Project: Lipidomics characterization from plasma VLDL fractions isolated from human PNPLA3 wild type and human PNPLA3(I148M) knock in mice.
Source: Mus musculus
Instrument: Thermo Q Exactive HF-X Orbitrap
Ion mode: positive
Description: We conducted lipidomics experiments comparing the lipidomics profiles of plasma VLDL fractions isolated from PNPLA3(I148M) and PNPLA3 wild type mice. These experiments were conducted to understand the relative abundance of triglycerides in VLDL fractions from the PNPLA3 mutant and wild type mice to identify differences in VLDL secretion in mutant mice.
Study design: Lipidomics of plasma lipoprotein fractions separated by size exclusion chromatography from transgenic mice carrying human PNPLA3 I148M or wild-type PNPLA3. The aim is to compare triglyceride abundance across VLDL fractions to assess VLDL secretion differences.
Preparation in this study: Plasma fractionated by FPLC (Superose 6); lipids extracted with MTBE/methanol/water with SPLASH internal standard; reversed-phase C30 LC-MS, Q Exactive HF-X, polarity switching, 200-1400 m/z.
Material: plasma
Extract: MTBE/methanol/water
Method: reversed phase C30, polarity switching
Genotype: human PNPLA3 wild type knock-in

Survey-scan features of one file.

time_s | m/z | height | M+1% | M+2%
1287 | 313.9964 | 1.6e5 | - | -
1287 | 406.2931 | 1.4e5 | - | -
1287 | 1021.8566 | 4.4e5 | 68 | -
1287 | 215.1255 | 3.8e5 | - | -
1287 | 739.5734 | 2.9e5 | - | -
1287 | 332.1489 | 1.8e5 | - | -
1288 | 841.7262 | 4.8e5 | 65 | -
1288 | 1002.8495 | 3.2e5 | 94 | -
1288 | 989.8630 | 2.8e5 | - | -
1288 | 283.2243 | 2.7e5 | - | -
1288 | 919.7722 | 2.3e5 | - | -
1288 | 279.1815 | 2.1e5 | - | -
1288 | 263.1492 | 2.0e5 | - | -
1288 | 221.1013 | 1.7e5 | - | -
1288 | 356.2853 | 1.6e5 | - | -
1288 | 686.4399 | 1.6e5 | - | -
1288 | 214.1803 | 1.4e5 | - | -
1289 | 938.8182 | 4.9e5 | 73 | -
1289 | 337.1045 | 4.8e5 | - | -
1289 | 392.3137 | 3.2e5 | - | -
1289 | 272.1549 | 3.0e5 | - | -
1289 | 365.1358 | 2.9e5 | - | -
1289 | 266.1727 | 2.8e5 | - | -
1289 | 799.6511 | 2.6e5 | - | -
1289 | 761.6730 | 2.3e5 | - | -
1289 | 409.1981 | 2.1e5 | - | -
1289 | 659.6041 | 2.1e5 | - | -
1289 | 740.7026 | 1.9e5 | - | -
1289 | 432.2804 | 1.8e5 | - | -
1289 | 265.1267 | 1.7e5 | - | -
1289 | 341.2298 | 1.4e5 | - | -
1290 | 995.8388 | 4.0e5 | - | -
1290 | 1007.8642 | 3.1e5 | - | -
1290 | 443.3346 | 2.4e5 | - | -
1290 | 415.3034 | 2.4e5 | - | -
1290 | 243.1566 | 1.8e5 | - | -
1290 | 338.2177 | 1.6e5 | - | -
1290 | 744.6741 | 1.6e5 | - | -
1290 | 204.1240 | 1.4e5 | - | -
1291 | 688.6397 | 4.7e5 | - | -
1291 | 399.3084 | 4.6e5 | - | -
1291 | 722.5896 | 4.5e5 | - | -
1291 | 413.2663 | 4.2e5 | 36 | -
1291 | 815.7127 | 3.2e5 | 58 | -
1291 | 207.0854 | 2.6e5 | - | -
1291 | 751.6328 | 2.1e5 | - | -
1291 | 231.1200 | 1.7e5 | - | -
1291 | 787.6852 | 1.5e5 | - | -
1292 | 275.1236 | 4.5e5 | - | -
1292 | 299.1098 | 3.8e5 | - | -
1292 | 685.4367 | 3.5e5 | - | -
1292 | 255.0854 | 2.2e5 | - | -
1292 | 210.1601 | 2.2e5 | - | -
1292 | 237.1331 | 2.2e5 | - | -
1292 | 340.3323 | 2.1e5 | - | -
1292 | 369.2979 | 2.1e5 | - | -
1292 | 343.2242 | 2.0e5 | - | -
1292 | 563.5335 | 1.7e5 | - | -
1292 | 309.1305 | 1.7e5 | - | -
1292 | 261.2424 | 1.7e5 | - | -
1292 | 483.2721 | 1.6e5 | - | -
1292 | 309.2033 | 1.6e5 | - | -
1292 | 277.2020 | 1.6e5 | - | -
1292 | 475.3939 | 1.3e5 | - | -
1293 | 213.1097 | 4.0e5 | - | -
1293 | 406.3292 | 3.6e5 | - | -
1293 | 233.0790 | 2.6e5 | - | -
1293 | 241.0957 | 2.1e5 | - | -
1293 | 958.7913 | 2.0e5 | - | -
1293 | 301.1262 | 1.6e5 | - | -
1293 | 268.1399 | 1.5e5 | - | -
1293 | 717.7241 | 1.5e5 | - | -
1295 | 409.3122 | 3.8e5 | - | -
1295 | 339.1391 | 3.1e5 | - | -
1295 | 964.9118 | 2.9e5 | - | -
1295 | 986.8903 | 2.8e5 | - | -
1295 | 390.2980 | 2.2e5 | - | -
1295 | 341.1118 | 2.1e5 | - | -
1295 | 408.3324 | 2.0e5 | - | -
1295 | 675.6589 | 2.0e5 | - | -
1295 | 227.1003 | 3.8e5 | - | -
1295 | 858.7924 | 3.6e5 | - | -
1295 | 276.1192 | 2.4e5 | - | -
1295 | 421.3519 | 2.0e5 | - | -
1295 | 406.2933 | 1.7e5 | - | -
1296 | 225.9500 | 5.0e5 | - | -
1296 | 923.7465 | 4.7e5 | - | -
1296 | 979.8504 | 4.6e5 | - | -
1296 | 230.1240 | 3.3e5 | - | -
1296 | 702.5370 | 1.9e5 | - | -
1297 | 225.9567 | 5.0e5 | - | -
1297 | 969.8612 | 4.0e5 | - | -
1297 | 722.6575 | 3.4e5 | - | -
1297 | 301.1620 | 2.6e5 | - | -
1297 | 765.7189 | 2.2e5 | - | -
1298 | 393.3203 | 4.2e5 | - | -
1298 | 384.3472 | 3.2e5 | - | -
1298 | 1059.9277 | 3.2e5 | - | -
1298 | 259.1400 | 3.2e5 | - | -
1298 | 301.4876 | 3.1e5 | - | -
1298 | 540.4480 | 3.1e5 | - | -
1298 | 227.1867 | 2.7e5 | - | -
1299 | 747.5237 | 5.6e5 | - | -
1299 | 306.2717 | 5.4e5 | - | -
1299 | 244.1656 | 4.6e5 | - | -
1299 | 263.1250 | 4.6e5 | - | -
1299 | 679.6352 | 3.9e5 | - | -
1299 | 956.8456 | 3.8e5 | - | -
1299 | 905.7591 | 3.6e5 | 76 | -
1299 | 351.3298 | 3.2e5 | - | -
1299 | 212.1587 | 3.0e5 | - | -
1299 | 235.1302 | 2.9e5 | - | -
1299 | 202.1437 | 1.9e5 | - | -
1300 | 997.8125 | 5.6e5 | 61 | -
1300 | 281.1220 | 5.1e5 | - | -
1300 | 344.2279 | 3.7e5 | - | -
1300 | 859.7631 | 3.2e5 | - | -
1300 | 455.3776 | 3.0e5 | - | -
1300 | 249.1707 | 2.3e5 | - | -
1300 | 243.1814 | 2.3e5 | - | -
1301 | 483.4089 | 4.1e5 | - | -
1301 | 995.8022 | 3.6e5 | - | -
1301 | 246.1203 | 3.0e5 | - | -
1301 | 214.1801 | 1.9e5 | - | -
1302 | 229.1993 | 4.4e5 | - | -
1302 | 212.9488 | 3.6e5 | - | -
1302 | 730.6580 | 2.6e5 | - | -
1302 | 254.1609 | 2.1e5 | - | -
1302 | 757.6926 | 1.8e5 | - | -
1302 | 212.9426 | 4.7e5 | - | -
1302 | 893.8295 | 4.7e5 | - | -
1302 | 871.7165 | 4.1e5 | 86 | -
1302 | 248.1354 | 3.0e5 | - | -
1302 | 907.8194 | 2.7e5 | - | -
1302 | 248.1868 | 2.5e5 | - | -
1302 | 373.1833 | 2.3e5 | - | -
1302 | 338.2174 | 2.2e5 | - | -
1302 | 278.2689 | 2.0e5 | - | -
1303 | 496.4210 | 4.2e5 | - | -
1303 | 970.8619 | 3.7e5 | - | -
1303 | 958.8458 | 3.5e5 | - | -
1303 | 204.1595 | 2.5e5 | - | -
1303 | 990.8632 | 2.1e5 | - | -
1303 | 283.1874 | 1.8e5 | - | -
1304 | 902.9222 | 4.5e5 | - | -
1304 | 902.7129 | 4.2e5 | - | -
1304 | 765.7201 | 2.4e5 | - | -
1304 | 976.8642 | 2.2e5 | - | -
1304 | 227.1867 | 2.0e5 | - | -
1304 | 217.1198 | 1.8e5 | - | -
1304 | 408.3324 | 1.6e5 | - | -
1305 | 281.1356 | 5.5e5 | - | -
1305 | 938.8181 | 5.1e5 | 51 | -
1305 | 748.5252 | 3.3e5 | - | -
1305 | 924.7495 | 2.5e5 | - | -
1305 | 266.1476 | 2.2e5 | - | -
1305 | 717.7242 | 2.2e5 | - | -
1305 | 301.1621 | 2.1e5 | - | -
1305 | 243.1565 | 2.0e5 | - | -
1305 | 848.7721 | 1.7e5 | - | -
1305 | 210.0986 | 1.6e5 | - | -
1306 | 246.1014 | 3.8e5 | - | -
1306 | 935.8306 | 2.7e5 | - | -
1306 | 279.1441 | 1.9e5 | - | -
1306 | 207.1492 | 1.6e5 | - | -
1306 | 293.1968 | 1.3e5 | - | -
1307 | 272.9697 | 2.9e5 | - | -
1307 | 542.4268 | 2.3e5 | - | -
1307 | 320.2559 | 1.9e5 | - | -
1307 | 751.6324 | 1.7e5 | - | -
1307 | 309.2035 | 1.6e5 | - | -
1307 | 323.1824 | 1.4e5 | - | -
1308 | 658.5107 | 2.7e5 | - | -
1308 | 390.2979 | 2.4e5 | - | -
1308 | 518.2600 | 1.8e5 | - | -
1308 | 227.0702 | 1.7e5 | - | -
1309 | 659.6041 | 1.9e5 | - | -
1309 | 584.4740 | 1.6e5 | - | -
1309 | 332.1488 | 1.6e5 | - | -
1310 | 337.1045 | 3.9e5 | - | -
1310 | 483.2717 | 1.6e5 | - | -
1310 | 413.2663 | 4.3e5 | - | -
1310 | 940.8323 | 4.1e5 | 66 | -
1310 | 705.5912 | 2.3e5 | - | -
1310 | 369.2978 | 2.1e5 | - | -
1311 | 1007.8650 | 2.9e5 | - | -
1311 | 341.1934 | 1.5e5 | - | -
1311 | 477.4786 | 1.5e5 | - | -
1312 | 233.0787 | 2.7e5 | - | -
1312 | 858.7922 | 2.4e5 | - | -
1312 | 221.1013 | 1.7e5 | - | -
1312 | 496.3849 | 1.5e5 | - | -
1313 | 374.3029 | 4.7e5 | - | -
1313 | 961.8559 | 4.1e5 | 49 | -
1313 | 356.2854 | 2.2e5 | - | -
1313 | 739.7045 | 1.6e5 | - | -
1313 | 263.1115 | 1.6e5 | - | -
1313 | 407.3347 | 1.5e5 | - | -
1314 | 365.1360 | 2.7e5 | - | -
1314 | 761.6725 | 2.3e5 | - | -
1314 | 686.4399 | 2.0e5 | - | -
1314 | 215.1755 | 1.8e5 | - | -
1314 | 814.7148 | 1.6e5 | - | -
1314 | 220.1058 | 1.5e5 | - | -
1315 | 869.7579 | 4.0e5 | 66 | -
1315 | 221.1758 | 2.0e5 | - | -
1315 | 371.1021 | 1.5e5 | - | -
1315 | 222.1349 | 1.3e5 | - | -
1316 | 935.8393 | 2.5e5 | - | -
1316 | 325.1984 | 1.8e5 | - | -
1316 | 309.1535 | 1.2e5 | - | -
1317 | 769.6930 | 1.6e5 | - | -
1317 | 664.6038 | 3.2e5 | - | -
1317 | 981.8650 | 2.6e5 | - | -
1317 | 919.8486 | 2.1e5 | - | -
1317 | 922.7897 | 1.9e5 | - | -
1318 | 843.7417 | 2.5e5 | - | -
1318 | 921.7877 | 1.9e5 | - | -
1318 | 277.2021 | 1.8e5 | - | -
1318 | 212.1395 | 1.6e5 | - | -
1319 | 673.5927 | 1.8e5 | - | -
1319 | 244.1405 | 1.8e5 | - | -
1319 | 475.3937 | 1.1e5 | - | -
1320 | 839.7464 | 2.4e5 | - | -
1320 | 392.2880 | 1.9e5 | - | -
1320 | 1071.9402 | 1.8e5 | - | -
1320 | 281.1597 | 1.7e5 | - | -
1320 | 294.9390 | 1.5e5 | - | -
1320 | 271.1765 | 1.5e5 | - | -
1321 | 1001.8859 | 4.5e5 | 67 | -
1321 | 227.1002 | 3.8e5 | - | -
1321 | 213.0868 | 2.2e5 | - | -
1321 | 875.7546 | 2.1e5 | 63 | -
1321 | 335.9783 | 1.8e5 | - | -
1321 | 896.7751 | 1.6e5 | - | -
1321 | 265.1268 | 1.4e5 | - | -
1322 | 935.8039 | 5.4e5 | 65 | -
1322 | 785.6895 | 3.2e5 | - | -
1322 | 452.3582 | 2.3e5 | - | -
1322 | 725.6882 | 2.2e5 | - | -
1322 | 425.2873 | 1.7e5 | - | -
1322 | 212.1589 | 1.4e5 | - | -
1322 | 837.5920 | 1.4e5 | - | -
1322 | 258.1562 | 1.4e5 | - | -
1322 | 323.1827 | 1.3e5 | - | -
1322 | 240.1080 | 1.3e5 | - | -
1323 | 311.1829 | 1.4e5 | - | -
1324 | 886.8234 | 5.3e5 | 65 | -
1324 | 333.1882 | 4.0e5 | - | -
1324 | 685.4362 | 3.8e5 | 48 | -
1324 | 259.1401 | 2.8e5 | - | -
1324 | 301.1623 | 1.8e5 | - | -
1324 | 291.2539 | 1.6e5 | - | -
1324 | 309.2035 | 1.3e5 | - | -
1324 | 268.1399 | 1.3e5 | - | -
1325 | 215.1254 | 4.5e5 | - | -
1325 | 716.6338 | 2.4e5 | - | -
1325 | 226.2034 | 2.3e5 | - | -
1325 | 743.6781 | 2.1e5 | - | -
1325 | 249.1562 | 1.8e5 | - | -
1325 | 453.3254 | 1.6e5 | - | -
1325 | 420.3321 | 1.5e5 | - | -
1325 | 325.2598 | 1.4e5 | - | -
1325 | 1027.9040 | 2.5e5 | - | -
1325 | 272.1856 | 1.6e5 | - | -
1326 | 989.8640 | 4.1e5 | 56 | -
1326 | 739.7041 | 2.1e5 | - | -
1326 | 740.7024 | 1.9e5 | - | -
1326 | 547.2892 | 1.6e5 | - | -
1326 | 549.4818 | 1.2e5 | - | -
1327 | 680.5790 | 3.5e5 | - | -
1327 | 770.6908 | 2.8e5 | - | -
1327 | 231.1200 | 2.2e5 | - | -
1327 | 605.5501 | 2.1e5 | - | -
1327 | 340.3323 | 1.9e5 | - | -
1327 | 209.1649 | 1.7e5 | - | -
1327 | 331.2092 | 1.4e5 | - | -
1328 | 383.3672 | 2.9e5 | - | -
1328 | 659.6040 | 2.6e5 | - | -
1328 | 645.6662 | 2.5e5 | - | -
1328 | 219.6995 | 2.3e5 | - | -
1328 | 432.2384 | 2.1e5 | - | -
1328 | 577.5168 | 2.1e5 | - | -
1328 | 202.1438 | 2.0e5 | - | -
1328 | 457.2775 | 1.6e5 | - | -
1328 | 219.7061 | 1.5e5 | - | -
1328 | 214.1802 | 1.3e5 | - | -
1329 | 406.2931 | 2.6e5 | - | -
1330 | 328.2541 | 4.5e5 | - | -
1330 | 415.3033 | 2.6e5 | - | -
1330 | 915.7774 | 2.3e5 | - | -
1330 | 814.7151 | 2.2e5 | - | -
1330 | 372.2803 | 1.8e5 | - | -
1330 | 229.1914 | 1.3e5 | - | -
1331 | 982.8775 | 3.6e5 | - | -
1331 | 409.1983 | 2.3e5 | - | -
1331 | 579.5353 | 2.3e5 | - | -
1331 | 751.6328 | 2.3e5 | - | -
1331 | 278.1601 | 2.2e5 | - | -
1331 | 266.1965 | 2.0e5 | - | -
1331 | 205.0749 | 1.8e5 | - | -
1331 | 483.2721 | 1.8e5 | - | -
1331 | 432.2807 | 1.8e5 | - | -
1331 | 549.5378 | 1.7e5 | - | -
1331 | 496.3851 | 1.7e5 | - | -
1332 | 761.6711 | 2.2e5 | - | -
1332 | 327.1778 | 1.6e5 | - | -
1332 | 297.1673 | 1.5e5 | - | -
1332 | 518.2600 | 1.3e5 | - | -
1332 | 327.3005 | 1.3e5 | - | -
1333 | 437.1935 | 2.4e5 | - | -
1333 | 220.1058 | 1.5e5 | - | -
1334 | 962.8562 | 3.2e5 | - | -
1334 | 210.0850 | 2.2e5 | - | -
1334 | 212.1395 | 2.0e5 | - | -
1334 | 343.2456 | 1.9e5 | - | -
1334 | 356.2854 | 1.7e5 | - | -
1334 | 860.7659 | 1.2e5 | - | -
1335 | 409.3122 | 3.6e5 | - | -
1335 | 271.1765 | 1.6e5 | - | -
1335 | 268.1398 | 1.6e5 | - | -
1335 | 913.8398 | 1.5e5 | - | -
1335 | 407.3347 | 1.3e5 | - | -
1336 | 212.1758 | 1.7e5 | - | -
1336 | 397.3831 | 1.7e5 | - | -
1336 | 255.2179 | 1.6e5 | - | -
1336 | 773.7861 | 1.4e5 | - | -
1336 | 365.1552 | 1.4e5 | - | -
1336 | 251.1254 | 1.4e5 | - | -
1336 | 354.2850 | 1.2e5 | - | -
1337 | 970.8803 | 2.5e5 | 60 | -
1337 | 320.2559 | 1.9e5 | - | -
1337 | 309.2035 | 1.3e5 | - | -
1338 | 640.6043 | 4.8e5 | - | -
1338 | 341.1570 | 1.7e5 | - | -
1338 | 265.0035 | 1.5e5 | - | -
1339 | 886.8231 | 3.4e5 | 87 | -
1339 | 942.8493 | 2.6e5 | 70 | -
1339 | 204.1241 | 1.5e5 | - | -
1339 | 205.0749 | 1.5e5 | - | -
1339 | 701.7292 | 1.5e5 | - | -
1339 | 252.1088 | 1.3e5 | - | -
1340 | 673.6974 | 2.1e5 | - | -
1340 | 1072.9428 | 1.9e5 | - | -
1340 | 243.2110 | 1.9e5 | - | -
1340 | 420.3318 | 1.6e5 | - | -
1340 | 477.4785 | 1.2e5 | - | -
1340 | 311.1827 | 1.1e5 | - | -
1341 | 841.7622 | 1.8e5 | - | -
1341 | 1071.9396 | 1.6e5 | - | -
1341 | 254.1610 | 1.4e5 | - | -
1341 | 371.1020 | 1.4e5 | - | -
1342 | 510.4048 | 3.0e5 | - | -
1342 | 737.6563 | 2.3e5 | - | -
1342 | 938.8548 | 2.2e5 | 90 | -
1342 | 332.1490 | 1.7e5 | - | -
1342 | 392.2877 | 1.6e5 | - | -
1342 | 240.1081 | 1.6e5 | - | -
1342 | 288.1302 | 1.5e5 | - | -
1342 | 509.4746 | 1.3e5 | - | -
1342 | 674.6203 | 1.2e5 | - | -
1342 | 692.6354 | 5.3e5 | 46 | -
1342 | 563.5355 | 2.1e5 | - | -
1342 | 430.3643 | 2.0e5 | - | -
1342 | 993.0669 | 2.0e5 | - | -
1342 | 591.5665 | 1.7e5 | - | -
1342 | 898.7910 | 1.7e5 | - | -
1342 | 453.3254 | 1.7e5 | - | -
1343 | 946.8726 | 2.1e5 | - | -
1343 | 771.6725 | 1.8e5 | - | -
1343 | 981.8665 | 1.7e5 | - | -
1343 | 365.1924 | 1.5e5 | - | -
1343 | 912.7807 | 1.4e5 | - | -
1343 | 240.1533 | 1.3e5 | - | -
1344 | 421.3518 | 2.4e5 | - | -
1344 | 537.5252 | 2.3e5 | - | -
1344 | 893.7938 | 1.3e5 | - | -
1344 | 310.1122 | 1.3e5 | - | -
1345 | 982.8790 | 2.5e5 | - | -
1345 | 283.1873 | 1.3e5 | - | -
1346 | 263.0815 | 2.1e5 | - | -
1346 | 965.0370 | 1.9e5 | - | -
1346 | 565.5570 | 1.7e5 | - | -
1347 | 867.7789 | 3.6e5 | 81 | -
1347 | 759.6735 | 3.5e5 | - | -
1347 | 1003.9018 | 2.9e5 | - | -
1347 | 990.8748 | 2.3e5 | - | -
1347 | 937.8193 | 2.3e5 | - | -
1347 | 249.1563 | 1.7e5 | - | -
1347 | 421.3646 | 1.5e5 | - | -
1347 | 729.7601 | 1.4e5 | - | -
1348 | 266.1728 | 3.4e5 | - | -
1348 | 261.1962 | 1.9e5 | - | -
1348 | 229.1048 | 1.3e5 | - | -
1349 | 215.0792 | 4.7e5 | - | -
1349 | 705.5908 | 2.0e5 | - | -
1349 | 1126.1219 | 1.9e5 | - | -
1349 | 337.2343 | 1.8e5 | - | -
1349 | 787.6889 | 1.7e5 | - | -
1349 | 293.1722 | 1.3e5 | - | -
